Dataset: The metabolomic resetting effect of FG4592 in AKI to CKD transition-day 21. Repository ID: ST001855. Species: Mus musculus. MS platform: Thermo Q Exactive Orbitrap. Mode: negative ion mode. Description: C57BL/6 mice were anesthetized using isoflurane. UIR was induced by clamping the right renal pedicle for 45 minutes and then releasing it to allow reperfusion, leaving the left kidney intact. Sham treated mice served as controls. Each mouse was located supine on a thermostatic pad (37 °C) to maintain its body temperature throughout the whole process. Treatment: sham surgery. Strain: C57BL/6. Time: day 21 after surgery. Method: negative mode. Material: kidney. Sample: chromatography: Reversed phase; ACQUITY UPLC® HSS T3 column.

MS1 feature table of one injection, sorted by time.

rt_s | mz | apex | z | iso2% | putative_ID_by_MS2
628 | 136.890 | 1.2e6 | - | - |
628 | 141.923 | 1.3e6 | - | - |
628 | 109.003 | 1.0e6 | - | - |
630 | 164.071 | 9.1e5 | - | - |
631 | 136.890 | 1.2e6 | - | - |
631 | 628.259 | 7.1e5 | 2 | - |
632 | 149.993 | 3.5e6 | - | - |
634 | 149.993 | 3.6e6 | - | - |
634 | 136.890 | 1.3e6 | - | - |
634 | 141.923 | 1.2e6 | - | - |
634 | 109.003 | 9.5e5 | - | - |
637 | 89.023 | 1.7e6 | - | - |
637 | 109.003 | 1.1e6 | - | - |
637 | 164.071 | 9.6e5 | - | - |
639 | 209.085 | 2.4e7 | 1 | 4 |
639 | 135.030 | 1.3e6 | - | - | C5H3N4O-
639 | 134.046 | 7.3e5 | - | - | C5H4N5-
639 | 149.993 | 3.9e6 | - | - |
639 | 128.034 | 2.8e6 | - | - | C5H6NO3-
639 | 111.019 | 1.5e6 | - | - |
639 | 141.923 | 1.4e6 | - | - |
646 | 149.993 | 3.8e6 | - | - |
647 | 233.085 | 9.0e5 | 1 | 4 |
647 | 141.923 | 1.4e6 | - | - |
648 | 109.003 | 1.0e6 | - | - |
648 | 164.071 | 1.0e6 | - | - | C9H10NO2-
650 | 109.003 | 9.6e5 | - | - |
650 | 164.071 | 9.3e5 | - | - |
654 | 111.019 | 1.4e6 | - | - |
654 | 164.071 | 9.4e5 | - | - |
655 | 149.993 | 4.0e6 | - | - |
655 | 136.890 | 1.7e6 | - | - |
655 | 141.923 | 1.5e6 | - | - |
659 | 598.248 | 3.3e7 | 2 | - |
659 | 383.212 | 2.3e6 | 1 | 4 |
659 | 103.039 | 2.3e6 | 1 | - | C4H7O3-
659 | 353.201 | 1.7e6 | 1 | 6 |
659 | 209.067 | 6.8e5 | 1 | - |
663 | 149.993 | 4.2e6 | - | - |
663 | 141.923 | 1.5e6 | 1 | - |
663 | 109.003 | 1.2e6 | - | - |
663 | 136.890 | 1.6e6 | - | - |
668 | 627.251 | 2.2e6 | 2 | - |
668 | 134.046 | 7.9e5 | - | - | C5H4N5-
668 | 136.890 | 1.8e6 | - | - |
668 | 109.003 | 1.1e6 | - | - |
668 | 112.984 | 8.3e5 | - | - |
669 | 141.923 | 1.6e6 | - | - |
671 | 164.071 | 1.0e6 | - | - | Phenylalanine, C9H11NO2 [M-H]-
674 | 109.003 | 1.1e6 | - | - |
675 | 149.993 | 4.3e6 | - | - |
675 | 135.894 | 7.1e5 | - | - |
676 | 136.890 | 1.9e6 | - | - |
676 | 164.071 | 1.1e6 | - | - |
676 | 293.177 | 8.5e5 | 1 | - |
676 | 333.208 | 8.5e5 | 1 | - |
676 | 223.101 | 6.8e5 | - | - |
677 | 255.073 | 5.8e6 | 1 | 7 |
677 | 308.993 | 7.5e5 | - | - |
678 | 135.894 | 7.1e5 | 1 | - |
679 | 149.993 | 4.4e6 | - | - |
679 | 141.923 | 1.6e6 | - | - |
679 | 599.256 | 8.4e5 | 2 | - |
681 | 109.003 | 1.2e6 | - | - |
683 | 149.993 | 4.4e6 | - | - |
683 | 136.890 | 2.0e6 | - | - |
683 | 134.046 | 7.8e5 | - | - | C5H4N5-
683 | 223.101 | 1.2e6 | 1 | 6 |
683 | 164.071 | 1.1e6 | - | - |
685 | 253.112 | 1.2e7 | 1 | 4 |
686 | 111.019 | 1.5e6 | - | - |
687 | 235.101 | 4.3e6 | 1 | 4 |
689 | 364.217 | 1.3e6 | 1 | - |
689 | 598.248 | 1.8e7 | 2 | - |
689 | 397.227 | 7.4e5 | 1 | - |
690 | 367.217 | 4.3e7 | 1 | 4 |
690 | 434.259 | 9.4e5 | 1 | - |
691 | 467.142 | 1.6e6 | 1 | - |
691 | 735.442 | 8.7e5 | 1 | - |
692 | 111.019 | 1.5e6 | - | - |
692 | 135.030 | 1.3e6 | - | - | C5H3N4O-
692 | 135.894 | 7.4e5 | - | - |
693 | 385.224 | 1.6e6 | 1 | 4 | C20H33O7-
693 | 597.240 | 7.5e5 | 2 | - |
696 | 149.993 | 5.1e6 | - | - |
696 | 235.101 | 2.9e6 | 1 | 5 |
696 | 136.890 | 2.2e6 | - | - |
696 | 141.923 | 1.8e6 | - | - |
696 | 109.003 | 1.4e6 | - | - |
696 | 135.894 | 8.1e5 | - | - |
698 | 164.071 | 1.1e6 | - | - | Phenylalanine, C9H11NO2 [M-H]-
701 | 259.101 | 1.6e6 | 1 | - |
702 | 620.261 | 1.2e8 | 2 | - |
702 | 643.264 | 6.4e6 | 2 | - |
702 | 116.927 | 3.7e6 | - | - |
702 | 638.249 | 1.1e6 | 2 | - |
702 | 434.259 | 7.5e5 | 1 | - |
703 | 164.071 | 1.1e6 | - | - |
704 | 194.905 | 6.1e6 | - | - |
704 | 103.039 | 2.1e6 | - | - | C4H7O3-
